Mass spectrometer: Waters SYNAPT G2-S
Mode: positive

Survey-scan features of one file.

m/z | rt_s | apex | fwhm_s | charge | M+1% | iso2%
284.136 | 436 | 4.4e3 | 21 | - | - | -
461.252 | 436 | 4.3e3 | 17 | - | - | -
468.280 | 436 | 4.2e3 | 12 | - | - | -
716.305 | 436 | 4.1e3 | 29 | - | - | -
213.123 | 436 | 3.3e3 | 21 | - | - | -
613.301 | 436 | 2.7e3 | 21 | - | - | -
391.206 | 436 | 2.7e3 | 17 | - | - | -
313.216 | 436 | 2.4e3 | 21 | - | - | -
469.251 | 436 | 1.8e3 | 33 | - | - | -
409.182 | 436 | 1.7e3 | 59 | - | - | -
734.426 | 436 | 1.2e3 | 24 | - | - | -
215.179 | 436 | 1.1e3 | 33 | - | - | -
428.299 | 441 | 1.2e4 | 17 | - | - | -
301.216 | 441 | 4.8e3 | 35 | - | - | -
189.134 | 441 | 4.4e3 | 38 | - | - | -
487.313 | 441 | 2.8e3 | 22 | - | - | -
178.144 | 441 | 2.4e3 | 30 | - | - | -
136.076 | 441 | 2.2e3 | 35 | - | - | -
176.066 | 441 | 1.4e3 | 30 | - | - | -
334.337 | 441 | 1.3e3 | 72 | - | - | -
230.070 | 444 | 7.1e3 | 33 | - | - | -
223.108 | 444 | 6.7e3 | 12 | - | - | -
301.143 | 444 | 6.7e3 | 17 | - | - | -
299.138 | 444 | 4.0e3 | 26 | - | - | -
132.102 | 449 | 8.3e3 | 33 | - | - | -
159.065 | 449 | 5.2e3 | 16 | - | - | -
339.265 | 449 | 1.8e3 | 20 | - | - | -
133.103 | 449 | 1.8e3 | 26 | - | - | -
161.134 | 449 | 1.6e3 | 20 | - | - | -
153.065 | 453 | 6.2e3 | 26 | - | - | -
171.077 | 453 | 2.7e3 | 26 | - | - | -
275.200 | 453 | 1.9e3 | 20 | - | - | -
537.295 | 453 | 1.7e3 | 16 | - | - | -
640.265 | 453 | 1.4e3 | 37 | - | - | -
612.179 | 453 | 1.0e3 | 36 | - | - | -
321.259 | 453 | 1.0e3 | 17 | - | - | -
198.160 | 453 | 1.0e3 | 16 | - | - | -
212.237 | 453 | 7.8e2 | 32 | - | - | -
266.196 | 453 | 6.8e2 | 25 | - | - | -
240.109 | 456 | 6.3e3 | 12 | - | - | -
238.093 | 456 | 3.3e3 | 12 | - | - | -
603.237 | 456 | 1.9e3 | 20 | - | - | -
615.288 | 456 | 1.7e3 | 24 | - | - | -
220.084 | 456 | 1.4e3 | 12 | - | - | -
135.117 | 456 | 1.1e3 | 20 | - | - | -
269.162 | 456 | 1.1e3 | 32 | - | - | -
527.275 | 456 | 1.1e3 | 37 | - | - | -
453.301 | 456 | 1.0e3 | 20 | - | - | -
247.166 | 456 | 1.0e3 | 26 | - | - | -
189.164 | 456 | 7.8e2 | 17 | - | - | -
671.317 | 456 | 7.6e2 | 20 | - | - | -
466.272 | 456 | 6.4e2 | 29 | - | - | -
523.284 | 461 | 1.8e3 | 34 | - | - | -
150.058 | 461 | 8.0e2 | 25 | - | - | -
599.296 | 469 | 1.4e3 | 41 | - | - | -
176.876 | 469 | 9.0e2 | 24 | - | - | -
629.309 | 469 | 7.0e2 | 24 | - | - | -
141.048 | 473 | 7.8e3 | 16 | - | - | -
282.067 | 473 | 6.9e3 | 16 | - | - | -
412.283 | 473 | 6.8e3 | 29 | - | - | -
433.246 | 473 | 6.2e3 | 13 | - | - | -
430.294 | 473 | 2.8e3 | 25 | - | - | -
158.118 | 473 | 2.7e3 | 20 | - | - | -
618.381 | 473 | 2.6e3 | 13 | - | - | -
479.262 | 473 | 2.2e3 | 33 | - | - | -
476.245 | 473 | 1.1e3 | 53 | - | - | -
222.170 | 473 | 1.1e3 | 21 | - | - | -
483.279 | 473 | 1.1e3 | 25 | - | - | -
515.311 | 473 | 8.6e2 | 45 | - | - | -
200.122 | 478 | 1.2e4 | 16 | - | - | -
156.042 | 478 | 4.0e3 | 20 | - | - | -
140.068 | 478 | 3.1e3 | 16 | - | - | -
467.313 | 478 | 2.6e3 | 43 | - | - | -
539.286 | 478 | 2.3e3 | 29 | - | - | -
178.144 | 478 | 2.1e3 | 33 | - | - | -
608.300 | 478 | 1.7e3 | 16 | - | - | -
539.269 | 478 | 1.3e3 | 41 | - | - | -
612.311 | 478 | 1.2e3 | 25 | - | - | -
721.504 | 478 | 1.1e3 | 29 | - | - | -
547.191 | 478 | 1.1e3 | 24 | - | - | -
512.265 | 478 | 8.5e2 | 17 | - | - | -
355.069 | 478 | 7.6e2 | 33 | - | - | -
672.267 | 482 | 1.1e4 | 12 | - | - | -
439.100 | 482 | 9.5e3 | 33 | 1 | 25 | -
400.268 | 482 | 7.6e3 | 12 | - | - | -
208.170 | 482 | 3.7e3 | 46 | - | - | -
284.330 | 482 | 3.2e3 | 50 | 1 | 21 | -
505.271 | 482 | 3.0e3 | 16 | - | - | -
477.055 | 482 | 2.2e3 | 21 | - | - | -
805.896 | 482 | 1.6e3 | 21 | - | - | -
272.197 | 482 | 1.3e3 | 24 | - | - | -
549.263 | 482 | 1.3e3 | 34 | - | - | -
348.325 | 482 | 9.9e2 | 54 | - | - | -
588.333 | 482 | 8.4e2 | 29 | - | - | -
327.202 | 482 | 7.2e2 | 21 | - | - | -
351.232 | 482 | 6.5e2 | 24 | - | - | -
775.070 | 485 | 8.3e3 | 12 | - | - | -
100.076 | 485 | 7.6e3 | 47 | - | - | -
565.239 | 485 | 5.9e3 | 29 | 1 | 21 | -
428.188 | 485 | 4.7e3 | 21 | - | - | -
